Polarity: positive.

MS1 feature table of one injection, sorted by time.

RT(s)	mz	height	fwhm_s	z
729	104.506	3.0e0	4	-
730	291.256	1.7e1	5	-
730	512.409	6.1e0	3	-
730	110.518	6.0e0	4	-
731	497.339	2.3e1	5	-
731	109.520	3.0e0	4	-
731	115.970	2.7e1	8	-
731	454.375	2.2e1	8	-
731	113.018	2.0e1	14	-
731	183.960	4.1e0	3	-
731	113.521	4.1e0	4	-
732	366.327	3.2e1	5	-
732	639.152	4.1e0	2	-
732	401.293	4.4e1	4	-
732	291.250	1.1e1	3	-
732	108.025	5.1e0	4	-
733	357.269	3.7e1	7	-
733	101.510	7.8e0	8	-
734	124.959	5.1e0	5	-
734	102.034	5.4e0	8	-
735	130.970	1.4e1	4	-
735	393.320	9.1e0	4	-
735	236.942	4.1e0	6	-
735	186.977	2.8e1	9	-
735	165.990	1.5e1	9	-
735	142.993	1.1e1	4	-
735	274.862	7.1e0	4	-
736	184.990	3.8e1	10	-
736	140.999	2.7e1	5	-
736	241.887	2.0e1	7	-
736	424.377	7.1e0	4	-
736	121.123	4.1e0	4	-
737	158.966	3.5e1	20	-
737	137.972	1.5e1	4	-
737	394.330	8.1e0	5	-
737	205.202	5.1e0	3	-
738	115.966	2.8e1	4	-
738	522.365	2.5e1	4	-
738	340.359	2.4e1	3	-
738	110.519	6.1e0	3	-
738	493.294	3.0e0	3	-
738	145.954	1.6e1	3	-
738	179.002	4.1e0	4	-
739	102.131	8.1e0	3	-
739	107.074	5.1e0	12	-
740	112.519	2.0e1	5	-
740	100.014	1.3e1	9	-
740	109.020	4.1e0	6	-
740	158.963	2.7e1	9	-
740	140.999	2.3e1	6	-
740	313.915	1.0e1	5	-
740	306.916	3.0e0	3	-
741	101.508	1.0e1	3	-
742	102.037	4.1e0	5	-
742	199.181	4.1e0	4	-
743	284.904	6.1e0	6	-
743	166.977	5.1e0	4	-
744	115.967	2.6e1	12	-
744	147.961	5.1e0	5	-
744	130.017	4.1e0	4	-
744	223.992	1.5e1	4	-
744	205.196	6.8e0	2	-
744	195.998	6.7e0	5	-
744	101.012	6.1e0	6	-
744	155.965	3.3e0	4	-
745	101.072	1.7e1	10	-
745	112.958	6.1e0	5	-
745	153.000	3.0e0	5	-
746	145.961	1.4e1	5	-
746	158.002	9.1e0	4	-
746	184.990	3.7e1	12	-
746	101.505	6.1e0	7	-
747	154.993	2.0e1	6	-
747	100.015	1.5e1	4	-
747	101.507	8.1e0	5	-
748	111.608	3.0e0	4	-
748	468.378	1.2e1	4	-
748	102.103	6.2e0	4	-
748	107.072	4.1e0	4	-
749	113.017	2.3e1	17	-
749	159.978	1.3e1	3	-
749	178.989	7.6e0	2	-
749	282.915	7.1e0	7	-
749	291.884	5.1e0	5	-
749	600.499	5.1e0	3	-
749	102.512	4.1e0	4	-
749	158.968	2.5e1	6	-
749	279.168	1.0e1	3	-
750	143.965	4.0e1	14	-
750	101.076	1.1e1	5	-
750	124.959	5.1e0	6	-
750	110.516	4.1e0	4	-
750	109.024	4.1e0	7	-
750	108.964	5.1e0	9	-
751	151.977	8.1e0	5	-
751	101.511	6.1e0	5	-
751	381.082	5.1e0	5	-
752	115.970	2.6e1	4	-
752	473.345	9.3e0	5	-
752	272.890	5.1e0	4	-
